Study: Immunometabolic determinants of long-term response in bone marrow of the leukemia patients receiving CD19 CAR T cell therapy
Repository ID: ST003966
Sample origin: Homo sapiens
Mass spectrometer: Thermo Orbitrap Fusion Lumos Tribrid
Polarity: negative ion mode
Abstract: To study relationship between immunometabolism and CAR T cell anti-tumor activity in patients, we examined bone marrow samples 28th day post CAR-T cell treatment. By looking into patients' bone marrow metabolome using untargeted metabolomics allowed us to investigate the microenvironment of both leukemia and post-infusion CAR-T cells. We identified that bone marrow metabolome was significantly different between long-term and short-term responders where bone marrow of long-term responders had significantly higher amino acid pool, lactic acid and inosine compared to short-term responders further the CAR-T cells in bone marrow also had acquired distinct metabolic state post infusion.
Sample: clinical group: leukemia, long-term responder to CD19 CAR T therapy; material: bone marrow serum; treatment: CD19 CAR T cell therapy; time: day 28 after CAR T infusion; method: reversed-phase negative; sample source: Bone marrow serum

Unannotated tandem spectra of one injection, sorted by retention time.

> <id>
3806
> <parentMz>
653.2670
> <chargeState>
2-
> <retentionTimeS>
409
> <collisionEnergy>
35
[113.0351, 4],[149.5967, 4],[149.6052, 8],[149.6147, 13],[149.6249, 13]
[149.6342, 8],[166.0616, 5],[167.0455, 5],[184.0719, 20],[185.0557, 5]
[398.1668, 13],[595.7493, 5],[626.7407, 5],[635.7460, 5],[644.2598, 41]
[644.7599, 12],[653.2648, 100],[827.3538, 6]
//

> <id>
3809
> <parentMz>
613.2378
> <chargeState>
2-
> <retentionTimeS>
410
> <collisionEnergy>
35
[96.0088, 17],[128.0349, 9],[167.0455, 7],[178.2967, 15],[184.0720, 7]
[212.1033, 66],[331.1404, 8],[425.1561, 9],[473.6633, 8],[482.6691, 8]
[488.6688, 13],[497.6743, 16],[595.2245, 14],[604.2299, 100],[604.7307, 23]
[607.2495, 17],[613.2348, 60],[637.2599, 9]
//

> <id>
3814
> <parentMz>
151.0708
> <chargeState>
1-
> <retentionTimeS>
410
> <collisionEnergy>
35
[66.9987, 3],[73.9964, 3],[78.9122, 3],[86.0508, 41],[88.0665, 100]
[106.0770, 63],[151.0700, 11]
//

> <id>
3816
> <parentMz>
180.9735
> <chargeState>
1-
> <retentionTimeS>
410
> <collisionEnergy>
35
[44.9977, 100],[49.0035, 26],[49.0079, 4],[66.9986, 2],[68.9953, 10]
[90.9037, 5],[92.9194, 20],[92.9933, 39],[112.9851, 5],[136.9829, 24]
//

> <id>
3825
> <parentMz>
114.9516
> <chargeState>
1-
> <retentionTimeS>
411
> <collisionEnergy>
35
[41.9981, 16],[44.9977, 27],[47.0020, 30],[64.9421, 8],[66.9985, 14]
[68.9953, 49],[97.9308, 100],[114.9510, 79]
//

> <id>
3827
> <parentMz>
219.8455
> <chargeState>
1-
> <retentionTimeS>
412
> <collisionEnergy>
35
[57.0413, 16],[59.0134, 100],[65.0889, 19],[89.0423, 18],[129.8667, 48]
[210.7962, 18],[219.8453, 37]
//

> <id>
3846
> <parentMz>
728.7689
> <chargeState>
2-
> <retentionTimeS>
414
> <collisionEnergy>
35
[96.9691, 3],[166.0615, 3],[178.2953, 6],[184.0720, 12],[185.0560, 3]
[398.1669, 10],[617.7352, 3],[626.7401, 4],[627.2418, 3],[670.7732, 8]
[671.2743, 7],[679.7781, 23],[680.2796, 18],[719.7607, 10],[720.2629, 8]
[728.7664, 100],[827.3567, 10],[828.3600, 4]
//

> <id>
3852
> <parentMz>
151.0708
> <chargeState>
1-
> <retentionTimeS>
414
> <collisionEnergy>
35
[44.9978, 6],[62.8903, 3],[63.9889, 3],[86.0509, 40],[88.0665, 100]
[106.0770, 64],[151.0701, 13]
//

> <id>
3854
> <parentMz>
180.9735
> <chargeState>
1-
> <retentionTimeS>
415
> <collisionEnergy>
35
[44.9977, 100],[49.0035, 25],[66.9986, 2],[68.9953, 11],[90.9037, 5]
[92.9194, 13],[92.9933, 42],[94.9933, 2],[112.9852, 4],[136.9829, 17]
//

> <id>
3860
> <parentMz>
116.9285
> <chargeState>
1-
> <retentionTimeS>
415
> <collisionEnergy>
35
[71.0498, 2],[73.0290, 6],[99.9252, 100],[116.9279, 52]
//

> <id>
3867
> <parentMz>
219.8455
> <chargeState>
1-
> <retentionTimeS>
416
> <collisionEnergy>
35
[59.0134, 100],[59.9536, 17],[74.9906, 18],[82.0764, 18],[93.0010, 20]
[101.9401, 16],[129.8663, 56],[208.1601, 17],[219.8443, 28]
//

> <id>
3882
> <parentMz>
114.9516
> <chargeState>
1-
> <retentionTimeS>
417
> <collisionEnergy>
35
[41.9982, 8],[44.9978, 30],[47.0020, 31],[66.9986, 14],[68.9953, 33]
[71.0135, 13],[90.9700, 6],[91.8643, 6],[97.9308, 100],[114.9510, 62]
//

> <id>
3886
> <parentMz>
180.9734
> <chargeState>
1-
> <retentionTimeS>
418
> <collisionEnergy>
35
[44.9977, 100],[49.0035, 24],[68.9953, 11],[90.9038, 4],[92.9194, 17]
[92.9932, 40],[112.9851, 3],[136.9095, 2],[136.9828, 15]
//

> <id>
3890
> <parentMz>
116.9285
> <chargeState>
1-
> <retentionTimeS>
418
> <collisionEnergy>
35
[73.0290, 6],[99.9252, 100],[116.9279, 56]
//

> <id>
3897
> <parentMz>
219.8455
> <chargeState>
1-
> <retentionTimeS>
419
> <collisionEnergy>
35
[50.9739, 14],[59.0134, 100],[78.9874, 17],[129.8666, 59],[168.1439, 18]
[184.1310, 19],[184.8753, 19],[219.8444, 41]
//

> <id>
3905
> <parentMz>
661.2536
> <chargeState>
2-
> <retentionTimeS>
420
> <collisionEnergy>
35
[104.0349, 3],[127.0508, 3],[128.0348, 4],[137.0715, 4],[166.0616, 3]
[167.0456, 6],[178.2966, 4],[184.0720, 9],[265.1295, 19],[283.1399, 28]
[397.1826, 12],[504.2242, 3],[536.2130, 7],[566.2239, 3],[609.2255, 3]
[652.2459, 22],[652.7458, 10],[661.2510, 100]
//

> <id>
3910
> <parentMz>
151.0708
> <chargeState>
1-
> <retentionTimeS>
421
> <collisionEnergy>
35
[61.8898, 3],[86.0508, 36],[88.0665, 100],[106.0769, 57],[151.0701, 8]
//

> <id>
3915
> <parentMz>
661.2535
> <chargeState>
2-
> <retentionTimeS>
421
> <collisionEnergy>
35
[127.0509, 16],[128.0349, 17],[137.0716, 16],[166.0617, 12],[167.0457, 22]
[184.0722, 34],[265.1297, 69],[266.1329, 20],[283.1400, 100],[284.1432, 30]
[397.1829, 38],[398.1858, 17],[536.2133, 17],[537.2163, 16],[609.2282, 10]
[652.7476, 81],[653.2474, 38],[662.7549, 25]
//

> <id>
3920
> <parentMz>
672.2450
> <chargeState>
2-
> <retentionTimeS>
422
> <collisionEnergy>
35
[127.0508, 3],[137.0715, 3],[167.0456, 3],[184.0721, 4],[265.1296, 19]
[283.1399, 27],[335.0964, 2],[397.1828, 12],[501.1735, 3],[558.1951, 7]
[588.2057, 4],[609.2255, 2],[663.2369, 21],[663.7373, 10],[672.2418, 100]
[802.2624, 2],[832.2735, 2],[929.2883, 2]
//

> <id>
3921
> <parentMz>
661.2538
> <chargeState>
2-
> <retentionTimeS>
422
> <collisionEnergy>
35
[104.0350, 7],[127.0509, 11],[128.0349, 10],[137.0717, 9],[167.0457, 13]
[184.0722, 22],[265.1298, 40],[266.1330, 17],[283.1401, 61],[284.1433, 26]
[397.1830, 21],[398.1856, 13],[536.2133, 9],[537.2162, 11],[653.2491, 64]
[653.7487, 25],[662.7549, 100],[663.2557, 12]
//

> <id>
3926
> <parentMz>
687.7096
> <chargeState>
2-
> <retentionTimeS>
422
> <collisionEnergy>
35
[127.0509, 3],[137.0716, 3],[149.6083, 3],[149.6178, 5],[149.6281, 4]
[167.0457, 3],[184.0720, 5],[265.1298, 17],[283.1401, 24],[397.1835, 8]
[504.2240, 5],[647.7032, 4],[656.7073, 43],[657.2084, 25],[665.7125, 4]
[678.7019, 11],[679.2035, 10],[687.7074, 100]
//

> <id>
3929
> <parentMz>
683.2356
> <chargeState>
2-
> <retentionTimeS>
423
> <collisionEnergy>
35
[127.0506, 3],[137.0714, 4],[167.0341, 4],[167.0455, 4],[178.2965, 15]
[184.0718, 6],[246.9908, 7],[265.1295, 27],[283.1398, 32],[397.1830, 13]
[558.1942, 5],[588.2053, 4],[665.2007, 4],[673.2295, 10],[673.7302, 6]
[674.2142, 7],[674.7180, 4],[683.2330, 100]
//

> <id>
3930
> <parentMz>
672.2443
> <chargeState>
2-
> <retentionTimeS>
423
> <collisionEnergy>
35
[127.0508, 11],[137.0715, 17],[167.0455, 13],[178.2967, 19],[184.0721, 17]
[265.1297, 70],[266.1329, 19],[283.1400, 100],[284.1431, 26],[335.0965, 7]
[397.1831, 32],[398.1857, 13],[558.1950, 17],[559.1981, 13],[589.2089, 7]
[657.7388, 8],[663.7389, 78],[664.2389, 44]
//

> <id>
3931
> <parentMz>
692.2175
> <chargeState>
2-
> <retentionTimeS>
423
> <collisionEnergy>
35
[137.0712, 8],[178.2973, 21],[265.1293, 48],[283.1396, 60],[397.1825, 27]
[423.0892, 8],[566.2237, 9],[610.1404, 9],[656.1928, 8],[665.1995, 50]
[665.6998, 35],[673.7076, 13],[674.2043, 100],[674.7056, 68],[682.7079, 8]
[683.2097, 40],[683.7103, 28],[692.2166, 10]
//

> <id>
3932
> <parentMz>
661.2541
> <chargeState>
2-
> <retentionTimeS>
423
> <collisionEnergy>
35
[149.5901, 5],[149.5993, 6],[149.6081, 13],[149.6180, 21],[149.6281, 16]
[149.6378, 10],[149.6464, 4],[178.2965, 6],[184.0720, 7],[265.1297, 11]
[266.1323, 6],[283.1395, 11],[284.1431, 10],[397.1816, 5],[653.7499, 19]
[654.2501, 6],[662.7553, 100],[663.2570, 27]
//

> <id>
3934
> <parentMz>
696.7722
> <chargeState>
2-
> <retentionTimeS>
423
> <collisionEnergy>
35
[127.0508, 4],[128.0349, 3],[137.0716, 4],[167.0457, 5],[184.0721, 7]
[265.1297, 21],[283.1400, 32],[284.1431, 3],[331.1404, 4],[397.1830, 14]
[607.2509, 15],[608.2529, 4],[609.2257, 3],[637.2611, 7],[672.7601, 2]
[687.7651, 22],[688.2650, 16],[696.7697, 100]
//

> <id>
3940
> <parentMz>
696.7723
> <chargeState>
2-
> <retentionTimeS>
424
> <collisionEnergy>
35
[127.0509, 16],[128.0349, 13],[137.0716, 15],[167.0457, 17],[184.0723, 23]
[265.1298, 69],[266.1328, 19],[283.1401, 100],[284.1434, 32],[397.1830, 37]
[398.1855, 16],[607.2505, 32],[608.2534, 34],[638.2643, 14],[688.2659, 85]
[688.7655, 45],[689.2673, 15],[698.2733, 56]
//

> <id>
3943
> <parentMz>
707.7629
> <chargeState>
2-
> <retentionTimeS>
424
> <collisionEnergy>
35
[127.0507, 4],[137.0714, 4],[167.0455, 4],[178.2934, 3],[184.0721, 4]
[265.1296, 23],[283.1399, 37],[284.1430, 4],[297.0850, 4],[397.1829, 13]
[444.1525, 4],[607.2507, 3],[629.2321, 10],[630.2344, 4],[659.2429, 3]
[698.7554, 20],[699.2560, 18],[707.7602, 100]
//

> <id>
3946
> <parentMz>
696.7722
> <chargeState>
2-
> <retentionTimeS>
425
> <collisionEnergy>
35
[127.0510, 11],[128.0350, 9],[137.0717, 9],[167.0458, 12],[184.0723, 13]
[265.1298, 45],[266.1329, 17],[283.1401, 65],[284.1434, 27],[397.1831, 21]
[398.1860, 14],[607.2507, 16],[608.2535, 21],[609.2552, 11],[688.7672, 65]
[689.2661, 27],[698.2733, 100],[698.7745, 23]
//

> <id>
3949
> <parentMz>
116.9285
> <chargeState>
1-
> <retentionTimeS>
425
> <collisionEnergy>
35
[73.0290, 6],[99.9252, 100],[116.9279, 59]
//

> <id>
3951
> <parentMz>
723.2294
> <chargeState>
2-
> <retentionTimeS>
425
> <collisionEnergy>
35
[127.0510, 3],[137.0717, 4],[184.0723, 6],[265.1299, 23],[283.1402, 33]
[284.1435, 4],[397.1833, 10],[434.0760, 3],[478.2086, 3],[644.2015, 5]
[644.7024, 3],[661.1691, 5],[701.2309, 8],[701.7325, 6],[714.2214, 8]
[714.7224, 12],[715.2229, 9],[723.2263, 100]
//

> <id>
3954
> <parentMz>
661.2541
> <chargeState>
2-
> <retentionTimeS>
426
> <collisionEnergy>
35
[127.0509, 9],[128.0349, 7],[137.0717, 7],[167.0458, 10],[178.2961, 7]
[184.0723, 15],[265.1299, 37],[283.1403, 62],[284.1436, 5],[397.1831, 16]
[504.2242, 6],[536.2139, 12],[566.2241, 7],[643.7361, 6],[652.2466, 22]
[652.7418, 39],[653.2415, 12],[661.2520, 100]
//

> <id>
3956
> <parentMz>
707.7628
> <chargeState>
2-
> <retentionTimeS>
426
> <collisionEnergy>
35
[127.0509, 12],[137.0717, 14],[167.0458, 12],[184.0723, 14],[265.1298, 69]
[266.1330, 20],[283.1402, 100],[284.1434, 30],[297.0852, 13],[397.1831, 39]
[398.1859, 16],[444.1531, 9],[629.2322, 26],[630.2349, 23],[693.2568, 8]
[699.2566, 85],[699.7570, 44],[700.2563, 17]
//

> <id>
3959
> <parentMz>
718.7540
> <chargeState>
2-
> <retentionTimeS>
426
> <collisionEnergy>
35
[127.0509, 7],[137.0716, 9],[167.0457, 5],[184.0722, 5],[265.1297, 50]
[266.1330, 6],[283.1400, 64],[284.1434, 6],[397.1830, 30],[691.7128, 15]
[692.2137, 13],[700.7178, 32],[701.2192, 31],[708.7491, 10],[709.2468, 10]
[709.7261, 17],[710.2281, 17],[718.7510, 100]
//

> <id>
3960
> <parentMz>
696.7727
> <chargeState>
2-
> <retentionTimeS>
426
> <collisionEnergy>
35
[167.0453, 3],[178.2996, 5],[184.0719, 3],[265.1293, 11],[266.1326, 5]
[283.1397, 14],[284.1427, 7],[285.1452, 3],[397.1827, 5],[398.1859, 4]
[607.2495, 3],[608.2538, 4],[609.2554, 4],[689.2688, 23],[689.7690, 7]
[698.2738, 100],[698.7751, 25],[699.2760, 4]
//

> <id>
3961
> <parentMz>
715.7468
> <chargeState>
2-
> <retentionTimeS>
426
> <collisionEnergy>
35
[127.0508, 4],[137.0715, 5],[184.0721, 4],[265.1295, 26],[283.1399, 37]
[284.1431, 6],[397.1826, 16],[607.2505, 5],[645.1981, 10],[696.7693, 9]
[697.2711, 8],[697.7722, 12],[700.7372, 4],[706.7391, 8],[707.2376, 9]
[707.7397, 5],[715.7435, 100],[889.2664, 4]
//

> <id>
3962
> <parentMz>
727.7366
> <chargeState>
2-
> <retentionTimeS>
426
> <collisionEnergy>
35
[127.0508, 10],[137.0715, 12],[265.1297, 65],[283.1400, 100],[284.1432, 11]
[397.1830, 47],[663.1679, 9],[691.7131, 31],[692.2141, 27],[700.2209, 12]
[700.7181, 87],[701.2195, 80],[709.7236, 55],[710.2247, 52],[718.7277, 10]
[727.7352, 13],[774.1991, 10],[986.2415, 9]
//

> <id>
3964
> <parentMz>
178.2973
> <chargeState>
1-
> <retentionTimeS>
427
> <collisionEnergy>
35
[44.9977, 100],[47.0078, 18],[58.9935, 7],[59.0132, 5],[62.0437, 4]
[68.9953, 58],[70.9931, 5],[78.0805, 5],[84.9903, 13],[90.9976, 40]
[92.9952, 43],[108.9900, 17],[111.0045, 5],[134.9871, 15],[137.8198, 5]
[158.9870, 6]
//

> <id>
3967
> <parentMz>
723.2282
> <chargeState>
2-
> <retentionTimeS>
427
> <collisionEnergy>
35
[127.0509, 4],[137.0716, 4],[149.6145, 6],[149.6249, 6],[149.6350, 4]
[167.0456, 4],[184.0721, 5],[265.1294, 22],[266.1326, 5],[283.1400, 31]
[284.1432, 7],[397.1826, 8],[702.2316, 5],[715.2224, 17],[715.7227, 14]
[716.2230, 12],[724.7297, 100],[725.2302, 66]
//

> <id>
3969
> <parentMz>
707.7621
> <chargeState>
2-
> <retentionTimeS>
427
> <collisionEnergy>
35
[127.0505, 8],[137.0713, 8],[178.2969, 23],[184.0719, 7],[265.1294, 45]
[266.1327, 15],[283.1396, 59],[284.1429, 24],[397.1829, 21],[398.1858, 12]
[629.2321, 9],[630.2351, 10],[693.7559, 6],[699.7570, 51],[700.2564, 18]
[700.7521, 7],[709.2626, 100],[709.7611, 29]
//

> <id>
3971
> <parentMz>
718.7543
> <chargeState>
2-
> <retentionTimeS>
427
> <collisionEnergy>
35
[127.0509, 9],[137.0716, 11],[178.2933, 11],[265.1298, 62],[266.1331, 17]
[283.1401, 100],[284.1433, 22],[397.1831, 34],[398.1857, 13],[692.2137, 20]
[692.7137, 11],[701.2192, 52],[701.7194, 26],[702.2207, 12],[709.2488, 17]
[709.7497, 9],[710.2302, 34],[710.7306, 18]
//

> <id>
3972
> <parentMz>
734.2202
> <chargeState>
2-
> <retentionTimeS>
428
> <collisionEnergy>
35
[127.0505, 4],[149.6062, 5],[149.6161, 7],[149.6264, 7],[149.6361, 4]
[184.0715, 3],[265.1293, 18],[283.1396, 31],[284.1425, 3],[397.1826, 8]
[712.2220, 4],[716.2449, 7],[719.7136, 6],[720.2153, 6],[725.2106, 6]
[725.7104, 8],[726.2087, 8],[734.2163, 100]
//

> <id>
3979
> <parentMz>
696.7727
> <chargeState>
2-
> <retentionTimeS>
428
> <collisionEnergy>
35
[96.0087, 9],[127.0508, 13],[137.0715, 11],[167.0457, 13],[184.0721, 13]
[265.1296, 61],[266.1329, 9],[283.1400, 100],[284.1432, 13],[331.1403, 10]
[380.1560, 11],[397.1829, 21],[607.2509, 30],[608.2533, 15],[637.2610, 16]
[688.2589, 73],[688.7592, 55],[689.2601, 22]
//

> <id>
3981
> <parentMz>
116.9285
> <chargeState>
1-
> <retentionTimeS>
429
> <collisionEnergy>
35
[73.0290, 5],[99.9252, 100],[116.9279, 56]
//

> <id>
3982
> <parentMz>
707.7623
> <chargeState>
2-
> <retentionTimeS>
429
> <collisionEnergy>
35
[96.0088, 9],[127.0509, 9],[137.0716, 15],[167.0457, 10],[265.1299, 66]
[266.1329, 9],[283.1402, 100],[284.1436, 14],[297.0853, 10],[380.1564, 11]
[397.1833, 14],[444.1532, 9],[607.2514, 9],[629.2329, 25],[630.2351, 10]
[699.2495, 62],[699.7504, 48],[700.2496, 25]
//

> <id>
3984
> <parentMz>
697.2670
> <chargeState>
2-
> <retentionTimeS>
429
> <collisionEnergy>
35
[127.0509, 6],[137.0716, 6],[167.0457, 7],[184.0722, 7],[265.1297, 31]
[283.1400, 47],[284.1434, 5],[331.1405, 5],[380.1562, 5],[397.1829, 9]
[607.2505, 17],[608.2529, 5],[637.2610, 9],[679.2512, 5],[687.7649, 7]
[688.2575, 32],[688.7585, 24],[697.2632, 100]
//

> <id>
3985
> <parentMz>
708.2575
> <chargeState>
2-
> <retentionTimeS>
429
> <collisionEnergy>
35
[127.0509, 3],[137.0716, 5],[167.0457, 4],[265.1298, 25],[283.1402, 37]
[284.1432, 3],[297.0852, 4],[380.1565, 5],[397.1833, 6],[444.1535, 3]
[607.2518, 3],[629.2330, 10],[630.2352, 4],[698.7565, 4],[699.2498, 28]
[699.7500, 22],[708.2546, 100],[1000.3271, 3]
//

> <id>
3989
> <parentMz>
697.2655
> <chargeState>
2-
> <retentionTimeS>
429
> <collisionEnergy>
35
[127.0509, 15],[137.0715, 12],[167.0457, 16],[178.2967, 14],[184.0721, 13]
[265.1297, 71],[266.1328, 17],[283.1400, 100],[284.1433, 27],[380.1562, 13]
[607.2507, 22],[608.2534, 22],[637.2610, 15],[638.2637, 16],[688.7589, 100]
[689.2596, 46],[689.7617, 15],[698.7668, 41]
//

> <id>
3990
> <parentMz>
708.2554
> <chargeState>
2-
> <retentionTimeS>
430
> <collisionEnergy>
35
[96.0088, 11],[127.0508, 9],[137.0716, 11],[167.0457, 11],[178.2949, 18]
[265.1298, 60],[266.1329, 14],[283.1401, 93],[284.1436, 28],[297.0851, 7]
[380.1562, 11],[397.1833, 9],[629.2327, 16],[630.2344, 18],[699.7496, 100]
[700.2493, 48],[700.7499, 19],[1001.3295, 9]
//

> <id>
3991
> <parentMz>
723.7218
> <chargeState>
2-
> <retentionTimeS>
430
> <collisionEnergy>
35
[127.0511, 4],[137.0717, 5],[167.0459, 5],[178.2919, 16],[178.3020, 9]
[184.0724, 4],[265.1300, 28],[283.1404, 39],[309.1565, 5],[661.1712, 7]
[680.2308, 4],[693.2195, 5],[701.7240, 9],[702.2247, 10],[714.2208, 6]
[714.7138, 28],[715.2159, 39],[723.7216, 100]
//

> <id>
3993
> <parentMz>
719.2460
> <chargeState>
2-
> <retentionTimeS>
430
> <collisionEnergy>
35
[137.0715, 7],[149.6113, 5],[149.6214, 7],[149.6313, 5],[265.1298, 30]
[283.1400, 48],[284.1436, 6],[380.1564, 8],[397.1830, 8],[420.1497, 5]
[700.7194, 5],[701.2183, 9],[701.7141, 5],[709.2427, 6],[709.7370, 9]
[710.2353, 19],[710.7354, 15],[719.2447, 100]
//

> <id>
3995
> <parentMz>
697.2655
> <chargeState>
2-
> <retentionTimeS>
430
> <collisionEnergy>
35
[96.0085, 9],[127.0506, 8],[167.0453, 9],[265.1293, 44],[266.1324, 14]
[283.1396, 65],[284.1427, 20],[380.1562, 10],[607.2498, 11],[608.2542, 13]
[609.2559, 14],[638.2642, 9],[680.2539, 17],[680.7570, 10],[689.2596, 100]
[689.7592, 24],[698.7664, 93],[699.2673, 33]
//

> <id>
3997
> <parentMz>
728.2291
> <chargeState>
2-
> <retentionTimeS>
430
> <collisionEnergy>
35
[178.2960, 38],[265.1295, 61],[283.1400, 100],[284.1436, 14],[380.1562, 38]
[397.1827, 17],[692.2108, 11],[692.7073, 11],[700.7177, 19],[701.2141, 40]
[701.7128, 31],[709.7237, 16],[710.2173, 32],[710.7194, 28],[719.2216, 29]
[719.7213, 29],[728.2299, 10],[1023.2617, 10]
//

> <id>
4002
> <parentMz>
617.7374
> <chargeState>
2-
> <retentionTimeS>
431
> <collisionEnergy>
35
[127.0509, 7],[128.0349, 5],[137.0716, 3],[164.0712, 5],[166.0617, 3]
[167.0457, 5],[184.0722, 6],[265.1297, 23],[283.1400, 32],[397.1830, 13]
[479.1922, 15],[599.7248, 2],[608.2347, 4],[608.7304, 23],[609.2284, 10]
[617.7352, 100],[723.2612, 4],[820.2769, 4]
//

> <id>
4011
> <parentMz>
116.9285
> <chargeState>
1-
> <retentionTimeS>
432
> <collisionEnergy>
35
[73.0290, 6],[99.9252, 100],[116.9279, 59]
//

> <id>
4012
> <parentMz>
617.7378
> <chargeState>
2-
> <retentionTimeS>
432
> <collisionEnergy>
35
[127.0510, 23],[128.0350, 18],[137.0717, 15],[164.0714, 19],[167.0458, 16]
[184.0723, 23],[265.1299, 71],[266.1331, 22],[283.1403, 93],[284.1435, 29]
[397.1832, 33],[398.1860, 17],[479.1924, 31],[480.1953, 27],[609.2325, 100]
[609.7323, 43],[610.2310, 14],[619.2394, 14]
//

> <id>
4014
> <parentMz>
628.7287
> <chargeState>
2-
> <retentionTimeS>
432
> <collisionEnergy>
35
[127.0509, 4],[137.0716, 4],[166.0617, 2],[167.0457, 3],[184.0721, 4]
[206.0540, 3],[265.1297, 23],[283.1400, 29],[397.1829, 11],[444.1529, 4]
[501.1740, 17],[519.1847, 3],[619.7214, 22],[620.2203, 6],[628.7260, 100]
[648.2268, 2],[745.2422, 7],[842.2579, 4]
//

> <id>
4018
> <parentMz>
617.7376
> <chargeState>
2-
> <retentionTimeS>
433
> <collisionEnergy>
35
[127.0510, 16],[128.0350, 13],[137.0717, 11],[164.0713, 13],[167.0458, 12]
[184.0723, 16],[265.1299, 44],[266.1331, 21],[283.1403, 57],[284.1435, 28]
[397.1831, 19],[398.1859, 13],[479.1926, 16],[480.1954, 18],[481.1980, 10]
[609.7333, 67],[610.2336, 34],[619.2394, 100]
//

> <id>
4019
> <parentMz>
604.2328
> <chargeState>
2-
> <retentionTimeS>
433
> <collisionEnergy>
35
[149.5347, 8],[149.5783, 9],[149.5965, 10],[149.6046, 22],[149.6142, 38]
[149.6245, 43],[149.6340, 27],[149.6435, 11],[149.6519, 8],[178.2983, 12]
[212.1031, 46],[425.1578, 10],[488.6695, 8],[586.2224, 12],[595.2244, 51]
[604.2300, 100],[607.2513, 19],[1023.4997, 8]
//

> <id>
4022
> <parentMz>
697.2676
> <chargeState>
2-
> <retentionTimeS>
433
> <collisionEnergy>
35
[96.0088, 5],[127.0509, 8],[137.0716, 7],[167.0457, 8],[184.0722, 8]
[265.1299, 36],[283.1402, 55],[284.1436, 5],[331.1409, 6],[380.1564, 5]
[397.1833, 14],[607.2515, 18],[608.2538, 7],[637.2620, 10],[687.7654, 15]
[688.2604, 27],[688.7581, 23],[697.2670, 100]
//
